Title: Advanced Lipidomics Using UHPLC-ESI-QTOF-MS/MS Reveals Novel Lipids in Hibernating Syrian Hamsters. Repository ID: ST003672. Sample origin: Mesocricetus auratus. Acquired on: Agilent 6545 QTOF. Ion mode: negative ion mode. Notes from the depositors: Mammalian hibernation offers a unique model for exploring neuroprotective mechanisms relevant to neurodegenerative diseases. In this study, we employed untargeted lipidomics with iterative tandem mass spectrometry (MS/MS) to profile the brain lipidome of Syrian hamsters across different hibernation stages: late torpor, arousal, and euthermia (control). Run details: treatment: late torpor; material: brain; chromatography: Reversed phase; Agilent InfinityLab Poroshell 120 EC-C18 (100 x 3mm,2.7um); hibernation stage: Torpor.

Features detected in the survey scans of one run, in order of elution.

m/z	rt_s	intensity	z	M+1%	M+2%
172.830	265	1.6e3	-	-	-
194.081	266	7.3e2	-	-	-
116.972	267	1.3e3	-	-	-
383.243	267	6.7e2	-	-	-
323.295	268	2.7e3	1	24	-
223.020	269	2.2e3	-	-	-
130.943	269	6.7e2	-	-	-
941.003	270	5.1e3	-	-	-
119.946	270	7.3e2	-	-	-
101.001	270	7.1e2	-	-	-
147.004	272	2.3e3	-	-	-
397.331	273	3.1e3	1	30	-
431.337	273	1.2e3	-	-	-
361.310	273	1.5e3	1	25	-
227.941	273	7.8e2	-	-	-
369.336	274	9.1e2	-	-	-
430.985	275	6.5e2	-	-	-
146.966	275	2.9e3	-	-	-
543.383	275	8.1e2	-	-	-
476.989	278	7.2e2	-	-	-
143.991	278	2.1e3	-	-	-
120.923	278	7.3e2	-	-	-
192.971	278	7.3e2	-	-	-
555.259	279	6.7e2	1	38	-
518.298	280	6.4e2	-	-	-
799.011	280	8.0e2	-	-	-
574.974	280	6.6e2	-	-	-
113.023	281	7.8e2	-	-	-
537.011	282	7.1e2	-	-	-
915.597	283	2.6e3	1	51	28
411.347	284	2.2e3	-	-	-
180.015	284	6.6e2	-	-	-
414.358	285	1.2e3	-	-	-
182.935	287	6.6e2	-	-	-
401.327	287	4.6e3	1	28	-
492.970	287	8.1e2	-	-	-
1250.584	288	1.0e3	2	109	-
520.351	288	8.5e2	-	-	-
1261.574	288	7.4e2	2	144	-
693.971	288	6.6e2	-	-	-
239.060	289	4.5e3	-	-	-
165.040	289	1.9e3	-	-	-
313.077	289	1.6e3	-	-	-
793.167	289	8.2e2	-	-	-
1273.068	289	6.9e2	2	115	-
794.168	289	6.8e2	-	-	-
240.060	289	1.1e3	-	-	-
795.165	289	8.5e2	1	59	-
314.079	289	8.4e2	-	-	-
149.009	289	7.9e2	-	-	-
1240.570	290	8.6e2	2	131	-
750.482	290	7.5e2	-	-	-
139.023	290	6.5e2	-	-	-
102.964	290	1.2e3	-	-	-
1229.580	290	1.1e3	2	128	-
1251.572	290	9.9e2	2	87	-
440.376	290	6.5e2	-	-	-
1219.565	291	8.9e2	2	106	-
427.343	292	1.1e3	-	-	-
1208.574	292	1.1e3	2	158	-
412.350	293	8.3e2	-	-	-
384.356	295	7.4e2	-	-	-
1105.538	295	1.1e3	2	68	-
170.968	295	6.7e2	-	-	-
865.501	296	8.2e2	1	68	-
472.278	296	6.9e2	-	-	-
568.974	296	6.8e2	-	-	-
519.347	296	2.1e3	-	-	-
1105.038	297	7.8e2	-	-	-
516.301	297	6.9e2	-	-	-
383.352	297	2.0e3	-	-	-
1084.032	298	5.3e3	2	107	-
1095.022	298	4.2e3	2	98	-
1147.014	298	8.9e2	2	113	-
120.923	298	6.5e2	-	-	-
1136.023	299	1.6e3	2	139	-
1177.023	299	9.0e2	2	118	-
172.956	299	8.2e2	-	-	-
1178.015	300	7.9e2	2	100	-
303.232	300	7.1e2	-	-	-
471.368	300	6.5e2	-	-	-
401.239	300	7.4e2	-	-	-
520.285	300	6.6e2	-	-	-
470.277	301	4.3e3	-	-	-
395.313	301	1.8e3	-	-	-
1129.014	301	8.2e2	-	-	-
1169.008	301	7.7e2	-	-	-
1188.513	301	7.6e2	2	77	-
126.058	301	7.5e2	-	-	-
1229.508	301	7.3e2	2	90	-
468.282	301	5.0e3	-	-	-
151.995	301	3.0e3	-	-	-
127.054	301	2.4e3	-	-	-
1167.010	301	1.5e3	2	120	-
1197.018	301	7.7e2	2	124	-
1133.995	301	7.0e2	2	93	-
1156.020	302	2.2e3	2	131	-
1126.010	302	1.8e3	2	122	-
405.285	302	7.3e2	-	-	-
1219.997	302	7.1e2	2	91	-
1209.994	302	7.1e2	2	74	-
457.276	302	6.6e2	-	-	-
519.281	302	1.4e3	-	-	-
1137.513	302	9.6e2	1	49	36
1169.513	302	6.8e2	-	-	-
1229.000	302	6.7e2	1	97	78
1082.007	302	6.5e2	-	-	-
363.326	303	4.3e3	1	32	-
188.967	303	7.2e2	-	-	-
431.335	305	7.5e2	-	-	-
421.308	305	4.7e3	1	25	38
405.337	305	2.3e3	1	27	-
641.571	305	9.2e2	-	-	-
669.602	305	8.1e2	1	60	-
455.278	306	1.0e3	-	-	-
442.264	306	6.5e2	-	-	-
188.959	306	1.1e3	-	-	-
607.420	306	8.8e2	-	-	-
709.941	308	7.5e2	-	-	-
200.892	308	7.4e2	-	-	-
551.029	308	7.1e2	-	-	-
471.368	309	2.8e3	1	34	-
101.002	309	7.0e2	-	-	-
387.025	310	3.6e3	-	-	-
146.966	310	2.6e3	-	-	-
170.969	311	7.8e2	-	-	-
519.289	311	7.7e2	-	-	-
635.006	311	7.1e2	-	-	-
174.827	311	6.5e2	-	-	-
174.953	312	9.9e2	-	-	-
170.966	312	6.5e2	-	-	-
192.971	313	6.6e2	-	-	-
282.953	313	7.6e2	-	-	-
169.984	314	1.2e3	-	-	-
146.008	315	7.2e2	-	-	-
1064.032	315	1.0e3	2	80	-
878.496	317	9.6e2	-	-	-
553.004	318	8.3e2	-	-	-
879.499	319	6.9e2	-	-	-
227.942	319	6.6e2	-	-	-
938.484	321	3.7e3	2	96	-
305.022	321	2.9e3	-	-	-
149.978	321	2.4e3	-	-	-
949.476	321	1.9e3	2	89	-
551.029	321	8.7e2	-	-	-
1020.487	322	7.8e2	2	145	-
397.367	323	7.2e2	-	-	-
517.297	323	1.1e3	-	-	-
794.508	323	7.4e2	-	-	-
172.002	324	7.8e2	-	-	-
150.999	324	6.5e2	-	-	-
468.282	324	4.6e3	-	-	-
519.282	324	1.4e3	1	42	-
571.416	324	6.5e2	-	-	-
999.482	325	3.8e3	2	90	-
1040.483	325	1.8e3	2	121	-
1062.466	325	1.3e3	1	73	35
145.050	325	9.8e2	-	-	-
1010.974	325	2.4e3	-	-	-
127.054	325	2.1e3	-	-	-
969.471	325	2.1e3	2	98	-
1051.474	325	1.8e3	2	111	-
131.034	325	1.2e3	-	-	-
1011.474	325	1.1e3	1	55	-
394.318	325	8.7e2	-	-	-
106.989	325	7.0e2	-	-	-
172.998	326	1.2e3	-	-	-
482.298	326	1.0e3	1	52	-
313.077	326	2.0e3	1	29	-
1062.968	326	1.2e3	-	-	-
895.205	326	1.1e3	1	73	-
869.184	326	8.4e2	1	50	-
239.060	327	4.0e3	-	-	-
425.363	327	3.7e3	1	32	-
165.040	327	1.2e3	-	-	-
894.204	327	1.1e3	-	-	-
186.113	327	6.5e2	-	-	-
240.060	327	1.2e3	-	-	-
522.277	327	9.3e2	-	-	-
149.008	327	7.3e2	-	-	-
867.187	327	6.6e2	1	88	-
241.056	327	6.5e2	-	-	-
101.061	328	8.9e2	-	-	-
521.274	330	2.5e3	-	-	-
939.464	330	9.0e2	1	51	-
958.480	331	4.3e3	2	110	-
1021.465	331	9.0e2	2	97	-
1011.972	331	7.5e2	-	-	-
1010.472	331	1.7e3	-	-	-
1276.093	331	7.1e2	1	57	-
1265.102	332	8.5e2	-	-	-
376.285	333	7.2e2	-	-	-
134.989	333	6.6e2	-	-	-
820.524	333	2.0e3	1	54	32
459.368	333	1.2e3	1	26	-
1264.601	333	8.2e2	1	106	-
1255.585	334	6.6e2	2	76	-
1243.593	335	8.0e2	2	104	-
228.938	337	2.6e3	-	-	-
1245.084	337	6.9e2	-	-	-
